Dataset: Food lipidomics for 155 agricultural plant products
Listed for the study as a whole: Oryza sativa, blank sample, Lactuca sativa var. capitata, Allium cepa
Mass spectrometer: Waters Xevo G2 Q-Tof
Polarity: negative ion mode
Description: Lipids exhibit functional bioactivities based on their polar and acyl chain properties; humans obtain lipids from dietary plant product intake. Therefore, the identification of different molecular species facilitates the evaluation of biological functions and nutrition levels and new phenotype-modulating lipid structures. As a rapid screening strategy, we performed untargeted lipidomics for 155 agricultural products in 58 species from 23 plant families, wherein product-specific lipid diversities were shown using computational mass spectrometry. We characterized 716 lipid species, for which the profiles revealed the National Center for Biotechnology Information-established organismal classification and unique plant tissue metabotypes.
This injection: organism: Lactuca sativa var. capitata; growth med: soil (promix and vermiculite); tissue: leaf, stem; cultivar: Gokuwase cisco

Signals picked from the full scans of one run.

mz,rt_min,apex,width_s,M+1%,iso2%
672.4670,8.74,3.0e2,2,-,-
938.5366,8.74,2.1e2,1,-,-
146.9689,8.74,2.0e2,5,-,-
124.0547,8.74,1.5e2,3,-,-
106.0407,8.74,2.9e2,1,-,-
769.4327,8.74,1.8e2,3,-,-
697.4958,8.75,1.8e2,1,-,-
199.8048,8.76,2.4e2,2,-,-
318.7196,8.76,1.7e2,1,-,-
791.4241,8.76,1.7e2,2,-,-
1136.9275,8.77,2.1e2,1,-,-
130.0396,8.77,1.7e2,2,-,-
124.0487,8.78,3.0e2,1,-,-
142.8780,8.78,1.6e2,3,-,-
199.8008,8.78,1.7e2,2,-,-
151.0512,8.78,2.1e2,2,-,-
138.0184,8.78,1.6e2,1,-,-
197.8123,8.79,5.0e2,2,-,-
277.1392,8.79,2.7e2,1,-,-
939.5261,8.79,2.1e2,1,-,-
693.4439,8.80,6.7e2,3,-,-
669.4450,8.80,5.8e2,3,-,-
485.2927,8.80,2.1e2,2,-,-
127.0501,8.80,1.9e2,1,-,-
672.4606,8.80,4.7e2,5,-,-
123.0581,8.81,2.4e2,3,-,-
125.0345,8.81,1.8e2,2,-,-
938.5457,8.81,6.7e2,2,-,-
975.8362,8.81,3.8e2,1,-,-
696.4716,8.81,4.7e2,1,71,-
694.4600,8.81,3.1e2,3,-,-
691.4474,8.81,2.2e2,2,-,-
592.6094,8.81,2.2e2,5,-,-
1136.9172,8.81,1.8e2,1,106,-
320.7179,8.82,1.9e2,2,-,-
195.8107,8.83,3.7e2,2,-,-
322.7159,8.83,3.5e2,2,-,-
691.4375,8.83,3.4e2,1,54,-
693.4571,8.84,6.4e2,3,-,-
591.6124,8.84,2.6e2,1,-,-
182.8357,8.84,1.8e2,3,-,-
109.0424,8.85,4.6e2,1,-,-
106.0418,8.85,2.3e2,3,-,-
282.9073,8.86,1.6e2,2,-,-
134.0346,8.86,3.0e2,1,-,-
162.8367,8.87,2.3e2,2,-,-
127.0483,8.87,2.5e2,1,-,-
937.5409,8.88,3.1e2,2,-,-
148.0504,8.88,1.6e2,3,-,-
696.4685,8.89,5.3e2,4,-,-
669.4540,8.89,4.7e2,2,-,-
113.0003,8.89,2.8e2,1,-,-
199.8065,8.89,2.6e2,2,-,-
106.0394,8.89,1.7e2,1,-,-
150.0679,8.90,1.8e2,5,-,-
144.8821,8.91,4.8e2,4,-,-
320.7188,8.91,4.4e2,1,-,-
195.8080,8.91,4.2e2,3,-,-
137.0114,8.91,2.3e2,2,-,-
938.5331,8.92,3.0e2,1,-,-
142.8812,8.92,2.6e2,3,-,-
106.0408,8.93,3.2e2,2,-,-
219.8419,8.93,2.7e2,1,-,-
673.4788,8.93,2.5e2,3,-,-
793.4250,8.94,3.0e2,1,-,-
670.4497,8.95,1.9e2,2,-,-
134.0362,8.95,1.6e2,2,-,-
197.8085,8.96,4.1e2,13,-,-
148.0516,8.96,1.7e2,2,-,-
756.4421,8.97,3.5e2,2,-,-
199.8098,8.98,1.7e2,2,-,-
144.8784,8.98,3.4e2,5,-,-
672.4673,8.98,6.2e2,3,-,-
322.7150,8.98,2.4e2,2,-,-
142.8829,8.99,1.8e2,3,-,-
226.8905,8.99,1.5e2,2,-,-
697.4894,9.00,2.3e2,3,-,-
692.4292,9.00,1.6e2,3,-,-
123.0566,9.01,4.6e2,2,-,-
288.7544,9.01,2.0e2,3,-,-
199.8057,9.01,1.8e2,2,-,-
146.9635,9.02,2.2e2,1,-,-
162.8363,9.02,1.6e2,2,-,-
120.0599,9.02,2.2e2,2,-,-
756.4561,9.02,2.0e2,2,-,-
697.4793,9.03,3.2e2,2,-,-
793.4395,9.03,1.7e2,2,-,-
144.8833,9.03,3.3e2,4,-,-
669.4673,9.03,3.2e2,2,-,-
937.5441,9.03,2.4e2,2,-,-
691.4393,9.03,2.1e2,1,-,-
696.4686,9.04,4.2e2,2,-,-
146.9683,9.04,2.5e2,1,-,-
734.4666,9.04,1.8e2,3,-,-
815.4139,9.04,1.8e2,1,-,-
691.4232,9.05,1.7e2,1,-,-
938.5352,9.06,3.9e2,4,-,-
106.0426,9.06,3.0e2,1,-,-
937.5281,9.06,2.8e2,1,-,-
697.4866,9.06,1.6e2,2,-,-
127.0527,9.07,1.9e2,1,-,-
137.0048,9.07,3.0e2,1,-,-
142.8832,9.07,4.0e2,1,-,-
951.5252,9.07,1.8e2,4,-,-
672.4666,9.08,3.4e2,2,-,-
691.4438,9.09,2.3e2,3,-,-
694.4473,9.09,4.0e2,3,-,-
697.4928,9.10,3.8e2,2,-,-
127.0484,9.10,2.0e2,1,-,-
197.8109,9.10,4.4e2,2,-,-
734.4585,9.10,1.9e2,2,-,-
195.8087,9.11,2.4e2,2,-,-
187.9442,9.11,1.7e2,3,-,-
199.8101,9.11,1.5e2,2,-,-
937.5308,9.11,2.9e2,2,-,-
939.5290,9.11,1.7e2,3,-,-
670.4580,9.12,1.7e2,3,-,-
182.8407,9.12,2.5e2,2,-,-
110.0413,9.12,2.9e2,2,-,-
673.4764,9.12,2.3e2,3,-,-
698.4734,9.13,2.0e2,2,-,-
792.4130,9.14,1.6e2,2,-,-
146.9683,9.15,1.9e2,2,-,-
121.0406,9.15,4.1e2,1,-,-
959.8374,9.15,2.9e2,2,-,-
938.5422,9.16,4.2e2,3,-,-
696.4806,9.16,3.9e2,2,-,-
127.0506,9.16,3.0e2,2,-,-
130.0435,9.16,1.9e2,1,-,-
673.4726,9.16,3.1e2,2,-,-
146.8788,9.16,1.8e2,3,-,-
122.0366,9.16,1.5e2,2,-,-
320.7231,9.17,2.4e2,2,-,-
756.4427,9.17,2.2e2,1,-,-
123.0531,9.17,4.4e2,1,-,-
124.0542,9.17,2.2e2,1,-,-
959.8297,9.18,2.0e2,2,-,-
672.4689,9.18,4.4e2,3,-,-
129.0351,9.18,1.7e2,2,-,-
868.6744,9.18,1.6e2,2,-,-
187.9415,9.19,3.6e2,1,-,-
695.4746,9.19,6.8e2,3,-,-
937.5263,9.19,3.3e2,2,-,-
865.6893,9.21,3.9e2,4,-,-
670.4556,9.21,3.0e2,2,-,-
322.7211,9.21,2.4e2,2,-,-
112.9986,9.22,1.8e2,2,-,-
146.9653,9.22,1.7e2,3,-,-
110.0369,9.22,1.5e2,1,-,-
693.4554,9.22,5.8e2,1,-,-
320.7170,9.22,2.4e2,2,-,-
791.4224,9.22,2.3e2,2,-,-
123.0603,9.22,2.3e2,2,-,-
197.8068,9.22,3.3e2,4,-,-
866.6933,9.22,1.7e2,3,-,-
694.4715,9.23,5.0e2,2,-,-
756.4412,9.23,2.1e2,2,-,-
106.0413,9.23,1.8e2,3,-,-
672.4655,9.24,4.2e2,2,-,-
144.8812,9.24,3.2e2,3,-,-
1504.0358,9.24,2.6e2,2,-,-
432.6307,9.24,1.6e2,3,-,-
697.4785,9.25,1.8e2,2,-,-
197.8096,9.26,5.1e2,4,-,-
976.8252,9.26,3.9e2,3,21,-
694.4493,9.26,2.7e2,2,-,-
148.0528,9.26,1.5e2,3,-,-
142.8820,9.27,2.1e2,4,-,-
195.8114,9.27,3.4e2,5,-,-
219.8453,9.27,2.1e2,3,-,-
669.4540,9.28,3.9e2,2,-,-
670.4737,9.28,2.5e2,2,-,-
199.8031,9.28,1.9e2,1,-,-
181.9387,9.28,1.8e2,3,-,-
146.9637,9.29,3.6e2,1,-,-
144.8791,9.29,3.0e2,2,-,-
123.0573,9.29,2.3e2,2,-,-
951.5095,9.29,2.0e2,3,-,-
127.0509,9.29,1.5e2,1,-,-
696.4718,9.29,4.9e2,4,-,-
199.8081,9.30,2.6e2,1,-,-
106.0410,9.30,2.8e2,2,-,-
729.4473,9.30,1.8e2,1,-,-
791.4231,9.31,2.3e2,2,-,-
144.8815,9.31,2.5e2,2,-,-
693.4469,9.32,6.2e2,2,-,-
142.8826,9.32,3.1e2,2,-,-
696.4696,9.33,3.2e2,2,-,-
645.6475,9.33,2.7e2,3,-,-
670.4570,9.33,2.3e2,5,-,-
767.4299,9.33,2.2e2,3,-,-
938.5440,9.34,2.9e2,3,-,-
756.4474,9.34,2.2e2,3,-,-
697.4823,9.34,4.9e2,4,-,-
976.8254,9.34,2.4e2,2,-,-
937.5271,9.35,2.6e2,4,-,-
127.0524,9.35,2.2e2,3,-,-
694.4588,9.36,5.2e2,4,-,-
182.8386,9.36,3.1e2,3,-,-
937.5434,9.36,3.0e2,3,-,-
146.9641,9.37,1.6e2,3,-,-
691.4376,9.38,3.8e2,8,-,-
951.5081,9.38,3.4e2,1,-,-
673.4783,9.38,1.9e2,2,-,-
122.0354,9.38,1.5e2,2,-,-
320.7183,9.38,2.3e2,3,-,-
734.4671,9.39,1.9e2,2,-,-
692.4463,9.39,2.4e2,1,-,-
324.7164,9.39,2.3e2,3,-,-
144.8789,9.40,2.5e2,4,-,-
938.5409,9.40,1.9e2,1,-,-
162.8425,9.40,2.2e2,2,-,-
322.7147,9.41,3.9e2,3,-,-
106.0391,9.41,2.7e2,1,-,-
219.8476,9.41,2.1e2,1,-,-
197.8113,9.41,3.7e2,2,-,-
693.4564,9.42,5.7e2,2,55,-
974.7954,9.42,2.4e2,4,-,-
181.9379,9.42,1.8e2,3,-,-
142.8831,9.42,3.2e2,3,-,-
146.9663,9.42,2.0e2,2,-,-
669.4527,9.43,6.5e2,2,33,-
952.5133,9.43,1.7e2,3,-,-
119.9459,9.43,2.7e2,1,-,-
201.9580,9.43,1.7e2,2,-,-
696.4759,9.43,3.6e2,5,-,-
694.4444,9.44,4.2e2,2,-,-
975.7909,9.44,1.9e2,2,-,-
187.9423,9.44,1.7e2,1,-,-
673.4830,9.44,1.5e2,1,-,-
432.6248,9.45,1.9e2,1,-,-
939.5437,9.45,3.0e2,3,-,-
729.4178,9.46,2.0e2,1,-,-
322.7115,9.47,2.1e2,3,-,-
199.8032,9.47,2.0e2,1,-,-
137.0104,9.48,3.0e2,2,-,-
734.4572,9.48,2.4e2,3,-,-
197.8075,9.48,3.3e2,3,-,-
146.9646,9.48,2.2e2,1,-,-
322.7199,9.48,2.0e2,3,-,-
697.4877,9.49,3.6e2,8,-,-
753.4356,9.49,1.4e2,2,-,-
672.4722,9.50,4.0e2,7,-,-
195.8144,9.50,2.7e2,2,-,-
938.5396,9.50,2.6e2,4,-,-
320.7149,9.50,2.5e2,6,-,-
669.4599,9.50,3.8e2,3,-,-
127.0539,9.50,2.3e2,3,-,-
324.7141,9.51,1.5e2,2,-,-
937.5452,9.51,3.6e2,1,-,-
124.0531,9.51,1.9e2,2,-,-
182.8375,9.52,3.8e2,2,-,-
320.7184,9.52,2.9e2,2,-,-
951.5263,9.52,1.8e2,3,-,-
139.0055,9.53,1.5e2,3,-,-
485.2941,9.53,1.8e2,2,-,-
693.4461,9.53,5.5e2,2,-,-
122.0386,9.53,3.3e2,2,-,-
937.5230,9.53,2.8e2,1,-,-
195.8103,9.53,2.2e2,2,-,-
952.5419,9.53,1.7e2,2,-,-
322.7138,9.54,4.6e2,1,-,-
673.4750,9.54,2.3e2,3,-,-
756.4680,9.54,1.5e2,2,-,-
692.4479,9.55,2.0e2,2,-,-
669.4559,9.56,4.6e2,2,-,-
672.4830,9.56,2.6e2,2,-,-
691.4307,9.57,2.9e2,3,-,-
137.0355,9.57,1.6e2,2,-,-
695.4585,9.58,6.9e2,1,-,-
694.4555,9.58,4.1e2,5,-,-
106.0406,9.58,2.9e2,5,-,-
320.7206,9.58,2.5e2,1,-,-
952.5133,9.58,2.2e2,2,-,-
124.0507,9.58,2.0e2,1,-,-
485.2881,9.59,2.1e2,2,-,-
199.8024,9.60,2.6e2,3,-,-
322.7149,9.60,3.3e2,3,-,-
137.0282,9.61,2.1e2,2,-,-
672.4752,9.61,3.9e2,3,-,-
195.8068,9.61,3.0e2,1,-,-
693.4602,9.62,5.5e2,2,-,-
199.8072,9.62,2.8e2,1,-,-
937.5478,9.62,2.5e2,3,-,-
669.4525,9.63,3.4e2,3,-,-
673.4737,9.63,2.1e2,2,-,-
1534.0844,9.63,2.5e2,2,-,-
139.0065,9.64,2.8e2,1,-,-
756.4440,9.64,1.5e2,2,-,-
136.0460,9.64,2.0e2,1,-,-
134.0329,9.64,1.8e2,2,-,-
697.4893,9.65,2.5e2,3,-,-
1533.0863,9.65,2.2e2,2,-,-
187.9462,9.65,1.5e2,2,-,-
696.4676,9.66,3.3e2,3,-,-
691.4240,9.66,4.5e2,2,-,-
938.5359,9.66,3.6e2,2,-,-
485.2804,9.66,2.3e2,1,-,-
148.0530,9.66,2.2e2,2,-,-
144.8821,9.67,4.2e2,2,-,-
672.4629,9.68,5.0e2,2,-,-
322.7223,9.68,3.2e2,1,-,-
758.4587,9.68,1.9e2,3,-,-
134.0358,9.68,1.5e2,3,-,-
144.8784,9.69,3.3e2,2,-,-
195.8087,9.69,3.0e2,3,-,-
937.5520,9.69,2.8e2,1,63,-
320.7157,9.70,4.3e2,4,-,-
216.9110,9.70,1.5e2,4,-,-
756.4506,9.70,4.4e2,2,-,-
197.8085,9.70,4.1e2,4,-,-
697.4745,9.72,2.8e2,3,-,-
194.0794,9.72,1.8e2,1,-,-
187.9423,9.72,1.6e2,4,-,-
1532.0867,9.72,1.5e2,3,-,-
938.5378,9.73,3.2e2,3,-,-
124.0509,9.73,1.8e2,4,-,-
1004.8525,9.73,3.5e2,6,-,-
136.0521,9.74,1.9e2,1,-,-
951.5148,9.74,1.7e2,2,-,-
694.4563,9.74,2.7e2,2,-,-
939.5228,9.74,2.4e2,2,-,-
197.8122,9.75,1.7e2,1,-,-
199.8031,9.76,1.8e2,2,-,-
106.0383,9.76,1.5e2,5,-,-
322.7114,9.77,4.0e2,2,-,-
1005.8526,9.77,1.5e2,1,-,-
696.4699,9.77,5.1e2,3,-,-
813.4008,9.77,1.9e2,3,-,-
144.8810,9.78,4.6e2,3,-,-
142.8769,9.78,1.7e2,2,-,-
124.0521,9.79,2.3e2,3,-,-
219.8452,9.79,2.0e2,2,-,-
937.5321,9.79,4.3e2,1,-,-
951.5252,9.79,2.0e2,1,-,-
142.8822,9.80,3.4e2,1,-,-
729.4052,9.80,1.9e2,1,-,-
109.0407,9.80,6.9e2,6,-,-
1002.8395,9.80,5.0e2,1,74,-
672.4655,9.81,5.0e2,3,-,-
699.4995,9.81,1.6e2,2,-,-
1002.8521,9.81,5.9e2,2,-,-
669.4523,9.81,3.6e2,3,-,-
136.0472,9.81,2.6e2,1,-,-
673.6885,9.81,2.3e2,2,-,-
322.7173,9.82,3.1e2,3,-,-
197.8080,9.83,3.0e2,3,-,-
696.4728,9.83,3.8e2,3,-,-
696.4668,9.84,3.1e2,1,-,-
1003.8505,9.84,4.2e2,2,-,-
938.5343,9.84,2.3e2,3,-,-
187.9420,9.86,1.8e2,2,-,-
123.0571,9.86,3.0e2,1,-,-
1003.8242,9.86,1.8e2,1,-,-
697.4787,9.87,3.1e2,3,-,-
670.4520,9.87,2.0e2,3,-,-
691.4380,9.87,2.8e2,1,-,-
320.7126,9.88,2.6e2,3,-,-
195.8101,9.88,2.3e2,2,-,-
144.8781,9.88,3.9e2,2,-,-
696.4633,9.88,3.7e2,2,-,-
669.4537,9.89,4.2e2,3,-,-
146.9654,9.89,2.4e2,1,-,-
937.5368,9.89,2.8e2,3,-,-
691.4457,9.89,2.6e2,2,-,-
729.4153,9.90,2.6e2,1,-,-
137.0371,9.90,2.5e2,2,-,-
753.4260,9.90,2.4e2,2,-,-
127.0513,9.90,1.5e2,3,-,-
813.3993,9.90,1.5e2,2,-,-
187.9444,9.91,1.7e2,1,-,-
322.7156,9.91,3.3e2,3,-,-
142.8815,9.91,3.1e2,2,-,-
121.0373,9.91,2.1e2,1,-,-
106.0417,9.91,1.8e2,4,-,-
672.4734,9.92,3.4e2,5,-,-
696.4750,9.92,2.7e2,2,-,-
937.5249,9.92,2.5e2,2,-,-
146.9680,9.94,4.7e2,1,-,-
670.4620,9.94,1.7e2,8,-,-
951.5152,9.94,2.3e2,2,74,-
696.4590,9.94,4.3e2,2,-,-
112.9983,9.94,1.7e2,2,-,-
195.8092,9.94,1.6e2,2,-,-
672.4597,9.95,3.2e2,2,-,-
791.4129,9.95,2.9e2,2,-,-
320.7141,9.95,3.4e2,3,-,-
139.0056,9.95,1.7e2,2,-,-
692.4468,9.95,1.5e2,3,-,-
322.7232,9.95,1.5e2,2,-,-
123.0552,9.95,1.5e2,5,-,-
697.4653,9.96,2.8e2,2,-,-
146.8756,9.96,2.2e2,1,-,-
669.4580,9.97,3.7e2,3,-,-
187.9372,9.98,1.9e2,2,-,-
697.4776,9.99,3.5e2,2,-,-
124.0474,9.99,3.1e2,1,-,-
937.5472,9.99,1.7e2,3,-,-
195.8125,9.99,1.6e2,2,-,-
187.9437,10.00,1.8e2,1,-,-
